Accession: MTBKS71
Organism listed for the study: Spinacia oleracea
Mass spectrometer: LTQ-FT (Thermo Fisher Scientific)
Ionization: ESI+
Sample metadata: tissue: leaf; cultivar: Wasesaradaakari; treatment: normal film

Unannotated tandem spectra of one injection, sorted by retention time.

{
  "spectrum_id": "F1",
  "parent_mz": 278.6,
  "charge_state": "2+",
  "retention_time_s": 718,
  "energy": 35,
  "peak_mz": [481.1, 427.1, 352.1, 298.1, 270.0, 255.5, 247.1, 241.1, 214.2, 130.1, 84.1],
  "rel": [4, 32, 4, 56, 100, 6, 44, 9, 4, 65, 7]
}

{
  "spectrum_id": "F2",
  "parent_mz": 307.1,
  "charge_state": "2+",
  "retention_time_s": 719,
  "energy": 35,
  "peak_mz": [538.2, 484.2, 409.1, 381.0, 355.1, 298.6, 275.6, 269.6, 243.2, 242.6, 231.1, 130.1],
  "rel": [13, 52, 12, 4, 100, 84, 47, 35, 6, 23, 4, 83]
}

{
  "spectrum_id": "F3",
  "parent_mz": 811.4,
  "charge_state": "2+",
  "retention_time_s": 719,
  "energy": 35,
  "peak_mz": [1222.5, 1221.5, 1166.5, 1165.5, 1164.5, 1066.4, 1065.4, 994.4, 793.9, 793.2, 788.1, 737.4, 736.6, 727.6, 722.7, 680.5, 679.7, 667.0, 666.1],
  "rel": [9, 10, 4, 15, 20, 6, 9, 4, 5, 6, 13, 19, 100, 5, 18, 49, 32, 5, 26]
}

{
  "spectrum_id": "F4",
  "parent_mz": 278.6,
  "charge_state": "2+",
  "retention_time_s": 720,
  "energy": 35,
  "peak_mz": [493.0, 481.1, 427.1, 298.1, 270.6, 270.0, 255.5, 247.1, 241.1, 130.1, 84.2],
  "rel": [5, 5, 33, 57, 6, 100, 11, 52, 7, 64, 5]
}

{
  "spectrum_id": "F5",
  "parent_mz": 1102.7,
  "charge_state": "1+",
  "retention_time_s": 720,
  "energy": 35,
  "peak_mz": [1084.5, 1044.5, 1043.8, 893.4, 892.4, 860.3, 835.2, 666.2, 665.3, 648.3, 647.2, 633.2, 608.3, 607.4, 514.3, 505.4, 504.3, 487.3, 486.3, 485.6, 339.3],
  "rel": [42, 30, 9, 8, 12, 6, 6, 100, 98, 27, 20, 6, 10, 5, 5, 6, 5, 10, 24, 16, 7]
}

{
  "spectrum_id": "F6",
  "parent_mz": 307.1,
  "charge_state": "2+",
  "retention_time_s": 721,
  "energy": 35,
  "peak_mz": [538.0, 484.0, 409.1, 381.1, 355.0, 299.2, 298.6, 275.6, 269.6, 260.5, 242.7, 130.1],
  "rel": [12, 55, 14, 8, 100, 5, 89, 51, 36, 4, 32, 97]
}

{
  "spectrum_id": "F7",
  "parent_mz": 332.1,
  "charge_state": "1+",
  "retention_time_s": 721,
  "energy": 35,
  "peak_mz": [314.1, 170.1, 152.1],
  "rel": [100, 8, 7]
}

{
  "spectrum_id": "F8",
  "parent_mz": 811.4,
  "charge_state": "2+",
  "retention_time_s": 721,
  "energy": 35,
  "peak_mz": [1223.4, 1222.5, 1221.5, 1166.6, 1165.4, 1164.5, 1066.4, 1065.5, 793.2, 788.5, 787.8, 737.5, 736.6, 728.0, 723.1, 722.4, 681.0, 680.1, 667.0, 666.1],
  "rel": [4, 11, 8, 6, 15, 15, 5, 7, 10, 12, 6, 22, 100, 6, 13, 9, 19, 66, 5, 22]
}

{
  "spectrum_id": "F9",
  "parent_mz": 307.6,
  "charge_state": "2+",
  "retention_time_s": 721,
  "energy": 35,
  "peak_mz": [538.1, 485.2, 484.2, 409.1, 381.0, 356.1, 355.1, 298.7, 280.1, 275.7, 269.7, 244.0, 242.7, 130.1],
  "rel": [10, 10, 53, 13, 6, 16, 89, 100, 7, 50, 37, 6, 33, 88]
}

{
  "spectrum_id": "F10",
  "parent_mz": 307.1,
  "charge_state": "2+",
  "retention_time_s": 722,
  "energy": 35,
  "peak_mz": [538.1, 484.2, 409.1, 381.1, 355.0, 298.6, 275.7, 269.5, 242.8, 130.1],
  "rel": [14, 53, 13, 5, 100, 93, 52, 34, 33, 94]
}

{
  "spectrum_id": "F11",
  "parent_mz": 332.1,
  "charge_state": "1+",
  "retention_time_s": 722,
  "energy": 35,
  "peak_mz": [314.1, 170.2, 152.1],
  "rel": [100, 8, 8]
}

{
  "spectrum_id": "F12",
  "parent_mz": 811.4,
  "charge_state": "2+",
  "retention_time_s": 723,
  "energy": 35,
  "peak_mz": [1222.5, 1221.5, 1166.5, 1165.5, 1164.5, 1066.4, 1065.3, 995.3, 994.3, 793.5, 789.0, 788.1, 736.9, 736.3, 727.7, 723.5, 722.6, 680.5, 679.7, 666.9, 666.0],
  "rel": [13, 13, 5, 24, 22, 9, 11, 5, 7, 9, 5, 21, 100, 61, 7, 6, 22, 61, 43, 6, 30]
}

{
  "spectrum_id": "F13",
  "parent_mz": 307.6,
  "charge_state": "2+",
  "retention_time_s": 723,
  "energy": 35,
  "peak_mz": [538.2, 485.1, 484.0, 409.0, 381.1, 356.1, 355.1, 298.7, 275.7, 269.7, 242.7, 131.2, 130.1],
  "rel": [11, 8, 44, 10, 8, 11, 92, 92, 47, 42, 35, 7, 100]
}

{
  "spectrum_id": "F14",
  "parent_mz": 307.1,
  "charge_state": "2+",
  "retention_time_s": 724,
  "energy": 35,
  "peak_mz": [538.1, 484.0, 409.2, 381.0, 356.2, 355.1, 298.6, 275.6, 269.6, 242.7, 130.1],
  "rel": [15, 48, 11, 5, 5, 100, 85, 51, 37, 31, 91]
}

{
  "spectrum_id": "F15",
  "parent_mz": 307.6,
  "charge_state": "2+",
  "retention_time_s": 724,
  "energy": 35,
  "peak_mz": [538.0, 485.1, 484.1, 409.1, 381.0, 356.0, 355.0, 298.6, 275.7, 269.7, 242.7, 131.2, 130.1],
  "rel": [13, 10, 52, 12, 6, 14, 100, 91, 48, 39, 36, 6, 96]
}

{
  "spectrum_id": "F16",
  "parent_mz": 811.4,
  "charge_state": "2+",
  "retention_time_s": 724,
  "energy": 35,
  "peak_mz": [1222.5, 1221.4, 1166.4, 1165.5, 1164.4, 1066.4, 1065.4, 994.5, 793.9, 793.1, 789.0, 788.2, 737.4, 736.6, 728.1, 723.5, 722.6, 680.9, 680.1, 666.4, 665.7],
  "rel": [13, 8, 6, 24, 16, 6, 8, 5, 7, 7, 5, 14, 21, 100, 9, 5, 20, 22, 67, 19, 8]
}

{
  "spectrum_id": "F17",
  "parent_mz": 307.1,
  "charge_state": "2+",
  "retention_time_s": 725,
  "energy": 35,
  "peak_mz": [538.1, 484.0, 409.2, 381.0, 355.2, 298.6, 275.6, 269.7, 243.3, 242.6, 130.1],
  "rel": [15, 63, 11, 7, 100, 97, 50, 42, 5, 27, 97]
}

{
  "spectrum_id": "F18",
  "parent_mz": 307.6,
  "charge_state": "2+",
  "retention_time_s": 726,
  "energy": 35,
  "peak_mz": [538.0, 485.0, 484.1, 409.2, 381.1, 356.1, 355.1, 298.7, 275.7, 269.7, 242.7, 130.2],
  "rel": [14, 10, 61, 14, 6, 13, 93, 99, 59, 40, 28, 100]
}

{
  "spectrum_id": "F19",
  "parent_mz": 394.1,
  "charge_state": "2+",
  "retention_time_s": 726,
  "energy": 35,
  "peak_mz": [428.4, 376.3, 375.2, 370.7, 369.8, 368.0, 363.2, 351.0, 350.1, 329.7, 325.9, 322.2, 321.5, 303.2, 294.4, 281.2, 280.4, 272.2, 227.2, 202.3, 169.1, 166.2, 151.1, 150.0, 148.8, 144.2],
  "rel": [24, 100, 16, 9, 17, 39, 43, 34, 26, 42, 29, 16, 14, 20, 27, 40, 19, 34, 11, 29, 14, 9, 15, 14, 34, 20]
}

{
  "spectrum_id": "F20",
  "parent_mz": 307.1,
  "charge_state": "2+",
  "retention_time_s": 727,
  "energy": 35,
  "peak_mz": [538.1, 484.1, 409.2, 381.0, 356.2, 355.1, 298.6, 275.6, 269.6, 242.7, 130.1],
  "rel": [18, 47, 12, 7, 4, 100, 96, 54, 35, 32, 90]
}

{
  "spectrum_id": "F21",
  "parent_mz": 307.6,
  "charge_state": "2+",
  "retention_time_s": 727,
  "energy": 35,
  "peak_mz": [538.1, 485.0, 484.0, 409.1, 381.0, 356.1, 355.0, 298.7, 275.7, 269.7, 243.3, 242.6, 131.2, 130.2],
  "rel": [18, 9, 56, 15, 5, 12, 88, 94, 53, 41, 8, 28, 6, 100]
}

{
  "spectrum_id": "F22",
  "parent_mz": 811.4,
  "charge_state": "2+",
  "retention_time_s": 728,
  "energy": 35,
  "peak_mz": [1222.3, 1221.4, 1166.5, 1165.4, 1164.5, 1066.4, 1065.4, 995.4, 994.4, 793.9, 793.1, 788.6, 787.8, 737.4, 736.6, 727.9, 723.4, 722.6, 681.0, 680.1, 667.0, 666.1],
  "rel": [6, 10, 7, 15, 21, 9, 8, 5, 4, 5, 7, 11, 8, 25, 100, 7, 6, 17, 16, 69, 6, 24]
}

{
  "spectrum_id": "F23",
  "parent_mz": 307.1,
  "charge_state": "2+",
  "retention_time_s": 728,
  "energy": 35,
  "peak_mz": [538.1, 484.1, 409.1, 381.1, 356.0, 355.1, 299.2, 298.5, 275.6, 269.6, 260.6, 243.2, 242.6, 130.2],
  "rel": [11, 55, 16, 7, 5, 95, 5, 95, 44, 39, 5, 7, 31, 100]
}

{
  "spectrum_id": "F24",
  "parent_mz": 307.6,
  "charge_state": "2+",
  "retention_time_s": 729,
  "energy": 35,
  "peak_mz": [539.2, 538.1, 485.1, 484.1, 409.1, 381.1, 356.2, 355.1, 298.7, 276.2, 275.6, 269.7, 244.0, 242.7, 131.2, 130.1],
  "rel": [4, 12, 7, 54, 10, 8, 14, 89, 100, 10, 49, 38, 5, 36, 6, 91]
}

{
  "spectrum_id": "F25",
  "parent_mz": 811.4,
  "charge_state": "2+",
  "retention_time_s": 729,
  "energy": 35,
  "peak_mz": [1222.5, 1221.5, 1166.6, 1165.5, 1164.5, 1066.4, 1065.4, 995.5, 994.3, 793.5, 788.6, 787.9, 737.0, 736.4, 727.8, 722.8, 680.8, 680.1, 666.9, 666.2, 308.0],
  "rel": [14, 9, 6, 27, 14, 9, 7, 7, 7, 11, 15, 9, 100, 43, 6, 16, 15, 62, 9, 28, 5]
}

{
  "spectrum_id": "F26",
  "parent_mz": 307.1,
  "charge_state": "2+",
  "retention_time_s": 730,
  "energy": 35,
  "peak_mz": [538.0, 484.1, 409.1, 381.1, 355.1, 298.6, 275.6, 269.6, 242.7, 130.1],
  "rel": [13, 54, 14, 6, 100, 93, 48, 29, 34, 96]
}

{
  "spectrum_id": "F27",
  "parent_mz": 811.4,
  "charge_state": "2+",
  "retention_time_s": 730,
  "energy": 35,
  "peak_mz": [1222.5, 1221.5, 1166.4, 1165.4, 1164.4, 1066.5, 1065.4, 994.3, 793.6, 788.0, 737.4, 736.6, 727.6, 723.5, 722.6, 680.5, 679.7, 666.9, 666.1, 308.2],
  "rel": [7, 10, 6, 13, 20, 5, 9, 5, 10, 16, 14, 100, 4, 4, 18, 46, 35, 4, 24, 4]
}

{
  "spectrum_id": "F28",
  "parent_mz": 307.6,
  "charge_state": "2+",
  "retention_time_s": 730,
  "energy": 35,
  "peak_mz": [538.1, 485.1, 484.0, 409.1, 381.0, 356.1, 355.1, 298.7, 280.0, 275.7, 269.7, 244.0, 242.7, 131.1, 130.1],
  "rel": [13, 10, 58, 11, 6, 11, 91, 100, 7, 45, 37, 7, 31, 5, 97]
}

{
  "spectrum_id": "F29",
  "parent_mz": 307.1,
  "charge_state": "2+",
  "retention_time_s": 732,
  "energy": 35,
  "peak_mz": [538.1, 484.1, 409.0, 381.0, 355.0, 299.3, 298.5, 275.6, 269.6, 243.2, 242.6, 130.1],
  "rel": [12, 50, 14, 7, 100, 5, 89, 52, 37, 6, 29, 84]
}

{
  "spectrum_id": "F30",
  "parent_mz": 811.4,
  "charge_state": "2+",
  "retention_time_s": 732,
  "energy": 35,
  "peak_mz": [1222.5, 1221.5, 1166.4, 1165.5, 1164.4, 1066.4, 1065.3, 994.4, 793.6, 788.9, 788.1, 737.4, 736.6, 728.1, 723.5, 722.6, 681.0, 680.3, 679.7, 666.9, 666.1],
  "rel": [10, 10, 5, 15, 22, 7, 10, 5, 8, 5, 16, 20, 100, 6, 5, 20, 12, 37, 38, 5, 23]
}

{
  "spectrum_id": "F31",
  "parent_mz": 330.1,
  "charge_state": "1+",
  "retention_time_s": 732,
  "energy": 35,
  "peak_mz": [136.1],
  "rel": [100]
}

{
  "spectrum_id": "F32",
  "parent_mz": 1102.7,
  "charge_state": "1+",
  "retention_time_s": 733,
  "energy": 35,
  "peak_mz": [1084.6, 1074.5, 1044.4, 1043.6, 971.3, 893.3, 892.3, 860.5, 666.2, 665.2, 648.3, 647.2, 608.3, 607.3, 599.3, 536.1, 514.1, 505.1, 487.2, 486.2, 485.4, 340.0, 339.2],
  "rel": [39, 5, 26, 7, 7, 4, 7, 4, 100, 63, 31, 23, 10, 12, 7, 6, 4, 6, 9, 12, 16, 4, 11]
}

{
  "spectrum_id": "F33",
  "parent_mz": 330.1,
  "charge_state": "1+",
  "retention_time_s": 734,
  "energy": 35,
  "peak_mz": [136.1],
  "rel": [100]
}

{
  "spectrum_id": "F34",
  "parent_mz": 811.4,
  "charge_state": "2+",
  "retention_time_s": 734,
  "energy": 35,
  "peak_mz": [1222.5, 1221.5, 1166.4, 1165.5, 1164.4, 1066.3, 1065.3, 994.3, 793.2, 788.1, 737.4, 736.6, 727.7, 723.5, 722.6, 680.4, 679.8, 666.1],
  "rel": [9, 11, 6, 16, 21, 5, 8, 5, 6, 19, 17, 100, 8, 5, 18, 43, 36, 23]
}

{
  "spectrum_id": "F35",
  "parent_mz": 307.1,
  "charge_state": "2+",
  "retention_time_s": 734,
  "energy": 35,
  "peak_mz": [538.0, 484.0, 466.1, 409.2, 381.0, 355.1, 298.6, 275.6, 269.7, 242.7, 130.1],
  "rel": [13, 54, 5, 10, 6, 100, 91, 54, 35, 27, 88]
}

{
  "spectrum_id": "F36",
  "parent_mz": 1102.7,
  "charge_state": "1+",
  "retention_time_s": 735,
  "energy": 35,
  "peak_mz": [1084.5, 1044.3, 1043.2, 989.3, 971.4, 893.3, 892.4, 875.5, 835.3, 666.3, 665.3, 648.2, 647.2, 608.4, 607.1, 599.3, 536.2, 505.4, 504.2, 487.2, 486.3, 485.2, 339.3],
  "rel": [50, 40, 4, 9, 4, 12, 7, 4, 6, 100, 70, 24, 22, 11, 9, 4, 4, 6, 8, 15, 17, 18, 6]
}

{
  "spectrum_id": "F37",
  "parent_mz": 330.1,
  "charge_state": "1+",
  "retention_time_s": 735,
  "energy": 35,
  "peak_mz": [136.2],
  "rel": [100]
}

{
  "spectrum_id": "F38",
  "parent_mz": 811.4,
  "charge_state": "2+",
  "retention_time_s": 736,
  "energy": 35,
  "peak_mz": [1222.5, 1221.4, 1166.4, 1165.5, 1164.5, 1066.4, 1065.4, 793.1, 788.5, 787.7, 737.4, 736.6, 728.4, 727.6, 722.7, 680.9, 680.1, 666.9, 666.1],
  "rel": [10, 10, 6, 16, 21, 6, 9, 9, 13, 8, 16, 100, 4, 6, 21, 16, 65, 4, 23]
}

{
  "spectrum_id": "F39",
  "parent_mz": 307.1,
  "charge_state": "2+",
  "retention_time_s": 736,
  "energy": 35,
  "peak_mz": [538.2, 484.1, 409.1, 381.0, 355.1, 299.2, 298.5, 275.6, 269.6, 242.7, 130.1],
  "rel": [11, 46, 13, 7, 100, 7, 68, 44, 29, 34, 80]
}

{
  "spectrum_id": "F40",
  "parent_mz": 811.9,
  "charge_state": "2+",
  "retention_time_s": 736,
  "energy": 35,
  "peak_mz": [1223.5, 1222.5, 1221.7, 1166.4, 1165.5, 1164.4, 1067.5, 1066.4, 1065.4, 995.4, 794.3, 793.6, 788.5, 737.5, 736.8, 728.5, 727.8, 723.0, 681.0, 680.3, 667.0, 666.2],
  "rel": [6, 11, 8, 11, 27, 11, 5, 10, 6, 4, 4, 9, 23, 43, 100, 5, 4, 24, 28, 71, 10, 25]
}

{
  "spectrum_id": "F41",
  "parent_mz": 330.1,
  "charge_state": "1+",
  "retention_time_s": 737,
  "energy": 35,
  "peak_mz": [136.1],
  "rel": [100]
}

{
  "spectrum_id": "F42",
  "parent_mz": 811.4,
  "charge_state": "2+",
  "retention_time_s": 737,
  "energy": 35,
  "peak_mz": [1222.5, 1221.5, 1166.5, 1165.5, 1164.5, 1066.4, 1065.4, 994.4, 793.9, 793.1, 788.5, 787.8, 737.4, 736.6, 727.7, 723.1, 722.3, 680.9, 680.0, 666.5, 665.8],
  "rel": [9, 11, 6, 16, 18, 5, 8, 6, 5, 6, 13, 7, 20, 100, 7, 14, 11, 14, 67, 15, 13]
}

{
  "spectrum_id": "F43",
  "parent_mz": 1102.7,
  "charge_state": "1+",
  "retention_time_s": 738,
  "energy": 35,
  "peak_mz": [1084.6, 1044.2, 989.3, 893.4, 892.3, 875.3, 860.2, 835.3, 745.4, 666.2, 665.3, 648.3, 647.2, 632.3, 608.3, 607.2, 536.4, 504.2, 487.1, 486.2, 485.3, 391.1, 339.2],
  "rel": [48, 35, 5, 9, 9, 4, 5, 6, 5, 100, 88, 36, 15, 7, 10, 7, 6, 7, 6, 21, 19, 6, 7]
}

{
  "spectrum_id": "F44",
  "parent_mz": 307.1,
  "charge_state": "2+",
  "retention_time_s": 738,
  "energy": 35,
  "peak_mz": [538.1, 484.1, 409.1, 381.0, 355.1, 298.6, 275.6, 269.6, 243.2, 242.6, 130.1],
  "rel": [17, 52, 15, 6, 100, 91, 47, 33, 4, 28, 91]
}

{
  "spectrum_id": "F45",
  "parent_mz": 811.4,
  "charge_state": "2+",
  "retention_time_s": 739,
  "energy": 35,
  "peak_mz": [1223.5, 1222.6, 1221.6, 1166.6, 1165.4, 1164.4, 1066.5, 1065.4, 995.4, 994.4, 793.9, 793.3, 788.9, 788.1, 737.9, 736.9, 736.2, 727.7, 723.5, 722.7, 680.4, 679.7, 671.5, 666.9, 666.1, 308.3],
  "rel": [5, 14, 14, 8, 22, 30, 8, 13, 5, 7, 7, 9, 4, 25, 4, 100, 74, 8, 5, 36, 76, 51, 6, 5, 37, 5]
}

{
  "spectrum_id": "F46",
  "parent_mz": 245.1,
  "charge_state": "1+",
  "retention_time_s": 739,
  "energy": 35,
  "peak_mz": [227.1, 221.2, 113.1],
  "rel": [7, 6, 100]
}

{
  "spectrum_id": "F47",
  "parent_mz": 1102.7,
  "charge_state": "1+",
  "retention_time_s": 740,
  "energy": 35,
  "peak_mz": [1084.5, 1044.4, 989.6, 893.3, 892.3, 835.2, 746.2, 666.2, 665.2, 648.3, 647.2, 608.2, 607.2, 487.1, 486.1, 485.3, 339.3],
  "rel": [47, 37, 6, 11, 11, 5, 4, 100, 91, 27, 17, 13, 6, 9, 19, 15, 8]
}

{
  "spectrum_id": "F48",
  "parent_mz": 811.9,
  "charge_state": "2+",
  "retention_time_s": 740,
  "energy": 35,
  "peak_mz": [1223.5, 1222.5, 1221.4, 1166.5, 1165.5, 1164.6, 1067.4, 1066.4, 1065.3, 995.4, 794.3, 793.5, 789.0, 788.3, 737.4, 736.7, 728.6, 727.7, 723.4, 722.7, 681.0, 680.2, 667.5, 666.4, 657.6, 308.1],
  "rel": [13, 12, 7, 22, 32, 15, 8, 12, 6, 7, 9, 10, 20, 18, 97, 100, 9, 5, 15, 18, 58, 89, 6, 52, 5, 6]
}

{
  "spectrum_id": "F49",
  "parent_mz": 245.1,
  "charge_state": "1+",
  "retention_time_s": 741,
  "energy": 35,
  "peak_mz": [235.7, 227.0, 221.3, 113.1],
  "rel": [8, 7, 19, 100]
}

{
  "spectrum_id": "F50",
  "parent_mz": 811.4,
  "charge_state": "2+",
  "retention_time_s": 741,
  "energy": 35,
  "peak_mz": [1223.6, 1222.5, 1221.5, 1166.4, 1165.5, 1164.6, 1066.4, 1065.4, 995.4, 994.4, 793.5, 789.0, 788.2, 737.4, 736.7, 727.7, 723.5, 722.7, 680.9, 680.1, 666.9, 666.1],
  "rel": [4, 10, 7, 5, 16, 18, 6, 9, 5, 5, 8, 5, 18, 22, 100, 5, 5, 19, 15, 61, 5, 21]
}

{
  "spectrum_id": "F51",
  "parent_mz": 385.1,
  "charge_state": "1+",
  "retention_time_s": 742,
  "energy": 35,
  "peak_mz": [250.0, 232.1, 136.1, 134.1],
  "rel": [100, 6, 80, 53]
}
